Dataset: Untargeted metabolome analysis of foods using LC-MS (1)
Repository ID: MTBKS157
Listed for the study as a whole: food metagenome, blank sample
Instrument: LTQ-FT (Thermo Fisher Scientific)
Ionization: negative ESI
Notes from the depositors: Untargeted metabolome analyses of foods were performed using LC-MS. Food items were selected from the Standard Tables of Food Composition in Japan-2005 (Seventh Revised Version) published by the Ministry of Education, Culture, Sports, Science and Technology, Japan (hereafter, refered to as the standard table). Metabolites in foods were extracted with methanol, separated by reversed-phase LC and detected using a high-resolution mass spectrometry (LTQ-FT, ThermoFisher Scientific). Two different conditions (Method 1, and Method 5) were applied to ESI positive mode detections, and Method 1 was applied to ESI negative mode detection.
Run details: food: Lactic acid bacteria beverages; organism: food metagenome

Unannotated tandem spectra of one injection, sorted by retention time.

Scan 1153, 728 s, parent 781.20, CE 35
	439.22(66)
	745.80(55)
	761.03(100)
	762.00(95)

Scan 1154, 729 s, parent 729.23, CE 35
	520.03(26)
	712.13(100)

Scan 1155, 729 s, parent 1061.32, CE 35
	420.31(17)
	709.65(32)
	1043.08(100)

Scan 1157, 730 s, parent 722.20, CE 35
	338.41(16)
	341.97(29)
	377.35(34)
	379.17(100)
	483.55(16)

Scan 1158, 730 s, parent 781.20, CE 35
	434.04(78)
	601.51(22)
	760.75(87)
	762.24(100)

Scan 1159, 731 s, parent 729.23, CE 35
	393.65(6)
	692.34(16)
	711.95(100)

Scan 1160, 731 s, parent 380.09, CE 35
	179.14(3)
	217.03(11)
	341.17(100)
	342.14(34)
	343.18(11)
	344.14(3)

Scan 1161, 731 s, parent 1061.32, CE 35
	830.15(67)
	900.22(84)
	1011.68(100)

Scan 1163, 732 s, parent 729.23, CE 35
	288.48(86)
	683.36(100)

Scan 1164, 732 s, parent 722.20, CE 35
	255.42(16)
	378.06(9)
	379.28(100)
	380.16(8)
	531.17(9)

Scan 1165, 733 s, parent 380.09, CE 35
	179.08(2)
	217.02(14)
	218.07(2)
	341.14(100)
	342.14(45)
	343.23(10)
	344.18(3)

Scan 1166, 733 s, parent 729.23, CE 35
	504.04(7)
	520.28(9)
	712.01(100)
	712.67(6)

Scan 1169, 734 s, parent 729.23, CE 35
	339.22(39)
	386.31(100)
	387.65(23)
	405.41(34)
	709.26(22)

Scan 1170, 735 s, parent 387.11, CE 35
	341.12(100)

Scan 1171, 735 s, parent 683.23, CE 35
	341.14(100)

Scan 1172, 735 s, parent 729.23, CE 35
	382.29(100)

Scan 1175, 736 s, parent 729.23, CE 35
	311.31(40)
	666.67(35)
	692.10(100)
	708.50(93)

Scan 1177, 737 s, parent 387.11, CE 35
	341.16(100)

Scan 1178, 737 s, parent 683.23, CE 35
	341.13(100)

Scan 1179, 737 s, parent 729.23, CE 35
	345.90(100)

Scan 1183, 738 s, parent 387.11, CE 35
	341.21(100)

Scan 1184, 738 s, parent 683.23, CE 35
	341.12(100)

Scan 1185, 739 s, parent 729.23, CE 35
	476.47(41)
	604.31(86)
	639.03(100)

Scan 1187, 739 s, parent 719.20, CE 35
	377.38(100)

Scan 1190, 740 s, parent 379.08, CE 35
	178.98(4)
	215.02(2)
	217.09(9)
	341.15(100)
	342.14(36)
	343.17(9)

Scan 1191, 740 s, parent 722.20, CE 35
	341.44(26)
	379.21(100)
	380.30(67)
	398.18(13)
	554.87(13)

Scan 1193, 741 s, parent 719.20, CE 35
	376.72(100)

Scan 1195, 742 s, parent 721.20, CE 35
	540.56(100)
	713.27(31)

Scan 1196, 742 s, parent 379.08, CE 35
	179.01(6)
	217.07(9)
	341.15(100)
	342.14(32)
	343.22(11)

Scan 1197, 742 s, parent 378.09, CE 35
	179.00(4)
	215.04(14)
	216.11(3)
	341.15(100)
	342.13(70)

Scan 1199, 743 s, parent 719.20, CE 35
	377.39(100)
	479.56(50)
	659.48(39)

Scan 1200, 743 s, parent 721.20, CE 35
	259.24(15)
	341.04(10)
	377.20(42)
	379.17(100)
	438.83(19)
	541.35(20)

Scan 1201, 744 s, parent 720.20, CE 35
	395.05(64)
	700.21(100)

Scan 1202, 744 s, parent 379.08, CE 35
	161.00(2)
	179.05(6)
	215.11(2)
	216.11(3)
	217.04(8)
	341.18(100)
	342.12(38)
	343.21(10)

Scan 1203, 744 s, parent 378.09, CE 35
	179.02(4)
	215.03(11)
	341.15(100)
	342.14(37)

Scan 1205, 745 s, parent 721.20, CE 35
	341.20(7)
	354.27(13)
	379.06(100)
	585.06(14)
	600.92(8)

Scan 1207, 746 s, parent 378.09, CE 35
	178.96(5)
	215.02(12)
	216.05(2)
	341.14(100)
	342.13(41)

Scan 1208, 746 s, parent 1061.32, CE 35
	1041.12(100)

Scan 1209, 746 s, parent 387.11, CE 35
	341.25(10)
	342.14(100)

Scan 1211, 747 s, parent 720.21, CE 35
	699.76(100)

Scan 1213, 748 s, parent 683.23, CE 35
	341.15(100)
	342.12(47)
	647.20(3)
	648.37(11)

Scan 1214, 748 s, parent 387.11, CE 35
	341.15(14)
	342.19(100)
	370.10(3)

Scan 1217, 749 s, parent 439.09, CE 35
	131.09(2)
	138.98(3)
	142.55(5)
	158.91(5)
	160.88(20)
	178.95(45)
	221.18(11)
	259.09(100)
	277.01(74)
	322.97(11)
	325.42(4)
	341.17(84)
	349.20(13)
	379.42(9)
	421.24(76)

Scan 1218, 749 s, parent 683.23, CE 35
	341.14(100)
	342.25(84)
	502.81(3)
	648.30(18)

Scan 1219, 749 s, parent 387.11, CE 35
	341.28(30)
	342.12(100)

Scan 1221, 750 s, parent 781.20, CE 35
	406.31(6)
	426.52(14)
	440.15(4)
	462.63(22)
	557.69(13)
	564.54(6)
	569.71(40)
	653.47(6)
	683.06(17)
	763.46(100)
	764.44(45)
	765.15(16)

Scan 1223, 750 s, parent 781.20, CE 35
	428.17(6)
	439.16(40)
	618.33(2)
	626.50(5)
	644.14(5)
	651.43(8)
	652.53(20)
	666.53(13)
	707.44(10)
	763.40(100)

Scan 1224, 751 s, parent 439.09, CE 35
	160.97(22)
	178.90(21)
	250.88(9)
	259.07(89)
	277.06(53)
	281.35(3)
	323.23(9)
	341.15(100)
	349.27(13)
	351.56(3)
	365.82(3)
	379.27(4)
	421.13(62)

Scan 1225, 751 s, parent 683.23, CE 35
	259.16(4)
	341.17(100)
	342.17(43)
	647.24(9)
	648.36(12)

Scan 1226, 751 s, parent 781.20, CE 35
	329.29(15)
	379.22(10)
	439.26(7)
	515.18(22)
	557.46(40)
	564.51(39)
	583.56(16)
	608.40(39)
	609.53(7)
	620.80(24)
	626.82(15)
	652.34(20)
	678.98(10)
	692.28(13)
	763.36(89)
	764.29(100)

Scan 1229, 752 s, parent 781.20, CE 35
	379.42(7)
	425.52(7)
	426.68(5)
	439.25(45)
	483.86(6)
	486.00(4)
	497.58(10)
	539.37(7)
	557.47(4)
	626.53(5)
	644.61(5)
	683.59(12)
	762.40(7)
	763.48(100)

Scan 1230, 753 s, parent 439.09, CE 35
	131.02(9)
	142.90(5)
	159.09(3)
	160.97(22)
	179.10(43)
	221.20(3)
	232.94(6)
	251.43(2)
	259.06(77)
	277.17(63)
	341.24(100)
	348.90(3)
	366.11(4)
	421.18(37)

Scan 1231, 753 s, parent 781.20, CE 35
	315.46(11)
	371.35(10)
	439.05(6)
	529.51(26)
	557.51(14)
	602.39(7)
	626.49(56)
	636.98(20)
	644.39(12)
	737.63(23)
	752.37(11)
	763.48(100)
	764.33(37)
	764.98(22)

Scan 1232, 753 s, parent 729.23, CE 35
	237.39(61)
	353.08(37)
	378.94(15)
	448.29(12)
	500.11(100)
	547.35(67)
	567.85(55)
	568.63(20)
	604.45(24)
	641.47(17)
	671.18(41)

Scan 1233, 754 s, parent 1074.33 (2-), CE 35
	1867.81(5)
	1876.72(8)
	1899.06(28)
	1954.79(25)
	1957.46(2)
	1959.29(14)
	1972.06(5)
	1974.19(4)
	1991.04(100)
	1992.80(2)
	1994.76(53)

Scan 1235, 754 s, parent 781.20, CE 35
	339.26(29)
	344.10(9)
	425.26(5)
	439.21(100)
	557.46(5)
	581.48(6)
	582.39(14)
	761.21(4)
	762.46(15)
	763.42(56)

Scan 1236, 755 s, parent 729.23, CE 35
	388.20(23)
	389.29(23)
	433.21(44)
	449.17(19)
	457.80(17)
	464.90(19)
	512.24(15)
	567.60(15)
	568.84(26)
	685.47(23)
	712.12(100)
	713.48(25)

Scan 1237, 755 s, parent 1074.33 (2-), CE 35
	1808.06(6)
	1818.45(2)
	1862.61(3)
	1875.45(3)
	1910.05(6)
	1924.95(3)
	1938.81(2)
	1940.52(100)
	1943.69(7)
	1948.95(2)
	1949.73(12)
	1954.80(4)
	1961.86(58)
	1962.62(4)
	1970.77(4)
	1982.92(2)
	1986.29(42)
	1989.23(4)
	1997.86(2)
	1999.08(4)

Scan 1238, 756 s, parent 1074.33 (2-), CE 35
	1806.88(2)
	1876.04(2)
	1943.16(100)
	1946.06(3)
	1950.77(3)
	1952.90(3)
	1954.58(5)
	1956.30(21)
	1965.56(2)
	1972.04(5)
	1973.23(74)
	1978.79(4)
	1981.00(8)
	1983.05(76)
	1987.52(6)
	1989.58(2)
	1991.54(5)

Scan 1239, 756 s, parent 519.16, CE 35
	177.00(100)
